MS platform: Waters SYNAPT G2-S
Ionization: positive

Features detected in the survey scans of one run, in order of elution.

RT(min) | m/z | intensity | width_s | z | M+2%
22.67 | 313.3202 | 5.5e2 | 61 | - | -
22.67 | 575.4950 | 4.4e2 | 58 | - | -
22.67 | 845.6618 | 4.0e2 | 22 | - | -
22.67 | 261.1965 | 3.9e2 | 24 | - | -
22.73 | 673.3428 | 8.8e2 | 124 | - | -
22.73 | 801.6415 | 7.9e2 | 49 | - | -
22.73 | 342.0173 | 6.7e2 | 115 | - | -
22.73 | 611.3542 | 6.6e2 | 41 | - | -
22.73 | 483.1722 | 5.4e2 | 17 | - | -
22.73 | 697.6516 | 5.1e2 | 53 | - | -
22.73 | 561.3800 | 5.1e2 | 41 | - | -
22.73 | 460.4771 | 4.8e2 | 66 | - | -
22.73 | 516.5423 | 4.3e2 | 70 | - | -
22.81 | 201.9338 | 8.8e2 | 42 | - | -
22.81 | 437.3121 | 8.7e2 | 120 | - | -
22.81 | 283.2627 | 8.6e2 | 222 | - | -
22.81 | 210.1853 | 6.5e2 | 147 | - | -
22.81 | 184.1701 | 6.0e2 | 37 | - | -
22.81 | 250.1914 | 5.4e2 | 46 | - | -
22.81 | 367.1572 | 5.2e2 | 74 | - | -
22.81 | 423.1599 | 4.6e2 | 49 | - | -
22.81 | 577.5175 | 4.2e2 | 34 | - | -
22.81 | 119.0875 | 3.6e2 | 34 | - | -
22.81 | 454.6033 | 3.5e2 | 29 | - | -
22.87 | 706.1288 | 1.9e3 | 78 | - | -
22.87 | 845.7085 | 1.2e3 | 41 | - | -
22.87 | 689.1999 | 8.9e2 | 206 | - | -
22.87 | 776.5834 | 7.4e2 | 46 | - | -
22.87 | 790.5997 | 6.2e2 | 46 | - | -
22.87 | 837.5797 | 5.9e2 | 42 | - | -
22.87 | 773.5682 | 5.7e2 | 95 | - | -
22.87 | 224.1270 | 5.1e2 | 70 | - | -
22.87 | 416.0365 | 5.0e2 | 41 | - | -
22.87 | 775.6219 | 4.8e2 | 44 | - | -
22.87 | 411.1808 | 4.8e2 | 58 | - | -
22.87 | 238.1803 | 4.4e2 | 41 | - | -
22.87 | 301.0738 | 4.1e2 | 25 | - | -
22.87 | 256.2628 | 3.8e2 | 25 | - | -
22.95 | 817.6753 | 1.0e3 | 82 | - | -
22.95 | 750.5606 | 7.2e2 | 54 | - | -
22.95 | 837.5967 | 6.6e2 | 46 | - | -
22.95 | 371.1018 | 6.2e2 | 144 | - | -
22.95 | 154.1226 | 4.1e2 | 20 | - | -
22.95 | 785.5688 | 3.7e2 | 32 | - | -
23.01 | 709.4515 | 6.7e2 | 49 | - | -
23.01 | 749.5243 | 6.1e2 | 53 | - | -
23.01 | 437.2074 | 5.4e2 | 32 | - | -
23.01 | 760.5687 | 5.3e2 | 82 | - | -
23.01 | 720.5199 | 5.3e2 | 46 | - | -
23.01 | 441.2945 | 4.9e2 | 32 | - | -
23.01 | 304.7428 | 3.9e2 | 34 | - | -
23.07 | 585.2777 | 7.5e2 | 58 | - | -
23.07 | 240.9873 | 7.3e2 | 70 | - | -
23.07 | 290.2077 | 5.9e2 | 120 | - | -
23.07 | 846.6534 | 5.4e2 | 37 | - | -
23.07 | 260.7599 | 4.3e2 | 37 | - | -
23.07 | 379.1925 | 4.2e2 | 25 | - | -
23.15 | 846.6871 | 9.0e2 | 66 | - | -
23.15 | 561.3750 | 7.4e2 | 90 | - | -
23.15 | 473.3247 | 7.0e2 | 54 | - | -
23.15 | 783.1407 | 6.9e2 | 102 | - | -
23.15 | 135.1202 | 6.3e2 | 127 | - | -
23.15 | 402.4074 | 5.9e2 | 37 | - | -
23.15 | 705.5070 | 5.5e2 | 24 | - | -
23.15 | 313.3239 | 4.8e2 | 61 | - | -
23.15 | 485.3576 | 4.4e2 | 74 | - | -
23.21 | 551.4964 | 1.0e3 | 86 | - | -
23.21 | 371.1062 | 7.3e2 | 29 | - | -
23.21 | 211.1803 | 5.7e2 | 107 | - | -
23.21 | 747.5544 | 5.5e2 | 17 | - | -
23.21 | 737.4746 | 4.8e2 | 73 | - | -
23.21 | 437.2009 | 4.6e2 | 46 | - | -
23.29 | 814.6380 | 1.0e3 | 83 | - | -
23.29 | 608.3868 | 9.5e2 | 110 | - | -
23.29 | 829.6741 | 9.1e2 | 41 | - | -
23.29 | 665.4555 | 6.6e2 | 70 | - | -
23.29 | 365.2763 | 6.4e2 | 328 | - | -
23.29 | 707.4799 | 6.1e2 | 37 | - | -
23.29 | 822.7496 | 6.0e2 | 49 | - | -
23.29 | 679.4337 | 5.8e2 | 25 | - | -
23.29 | 251.0461 | 5.4e2 | 103 | - | -
23.29 | 297.2173 | 5.3e2 | 49 | - | -
23.29 | 832.6346 | 5.3e2 | 34 | - | -
23.29 | 103.9557 | 5.0e2 | 100 | - | -
23.29 | 761.5637 | 4.8e2 | 49 | - | -
23.29 | 523.4735 | 3.9e2 | 37 | - | -
23.35 | 668.6085 | 1.0e3 | 65 | - | -
23.35 | 708.1212 | 8.6e2 | 42 | - | -
23.35 | 374.3364 | 8.5e2 | 46 | - | -
23.35 | 827.6365 | 7.0e2 | 58 | - | -
23.35 | 585.2939 | 6.7e2 | 46 | - | -
23.35 | 175.1440 | 6.6e2 | 46 | - | -
23.35 | 685.4289 | 6.5e2 | 58 | - | -
23.35 | 679.4436 | 6.0e2 | 110 | - | -
23.35 | 761.5937 | 5.2e2 | 66 | - | -
23.35 | 652.4080 | 4.9e2 | 34 | - | -
23.35 | 750.5217 | 4.4e2 | 37 | - | -
23.43 | 585.2857 | 1.4e3 | 148 | - | -
23.43 | 693.4562 | 8.9e2 | 119 | - | -
23.43 | 371.2237 | 8.7e2 | 34 | - | -
